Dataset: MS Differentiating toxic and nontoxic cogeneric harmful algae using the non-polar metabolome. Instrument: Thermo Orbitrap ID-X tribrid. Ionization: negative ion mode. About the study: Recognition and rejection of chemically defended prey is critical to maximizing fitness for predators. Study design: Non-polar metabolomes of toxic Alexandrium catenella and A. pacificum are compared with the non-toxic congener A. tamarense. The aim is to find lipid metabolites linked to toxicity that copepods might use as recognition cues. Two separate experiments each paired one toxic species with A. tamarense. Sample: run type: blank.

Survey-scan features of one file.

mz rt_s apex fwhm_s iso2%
753.852 702 1.0e5 9 -
1190.757 702 6.4e4 8 -
741.863 702 5.1e4 39 -
615.044 702 4.5e4 15 -
1258.744 702 4.5e4 4 -
685.864 702 1.0e5 6 -
317.003 702 4.8e4 10 -
713.043 702 4.5e4 6 -
235.926 702 4.1e4 16 -
992.808 702 4.0e4 5 -
821.840 703 1.1e5 6 -
1054.782 703 1.1e5 6 -
957.815 703 9.2e4 7 -
889.827 703 8.4e4 8 -
1025.802 703 7.5e4 7 -
1127.784 703 7.4e4 7 -
1122.769 703 6.1e4 13 -
1399.734 703 4.1e4 6 -
988.791 703 4.0e4 3 -
1093.790 703 7.3e4 7 -
205.053 703 5.1e4 4 -
923.821 704 9.7e4 6 -
1099.306 704 9.0e4 3 -
1365.740 704 7.8e4 3 -
1438.742 704 7.4e4 5 -
691.380 704 7.1e4 5 -
827.356 704 6.7e4 7 -
862.852 704 5.6e4 8 -
958.316 704 4.8e4 7 -
401.005 704 4.7e4 8 -
262.995 704 4.4e4 4 -
754.353 704 4.2e4 2 -
698.866 704 4.1e4 3 -
855.833 705 1.2e5 6 -
622.891 705 1.1e5 6 -
1234.779 705 1.1e5 5 -
1031.319 705 8.7e4 6 -
1059.796 705 8.4e4 6 -
1229.765 705 8.3e4 4 -
657.387 705 6.1e4 4 -
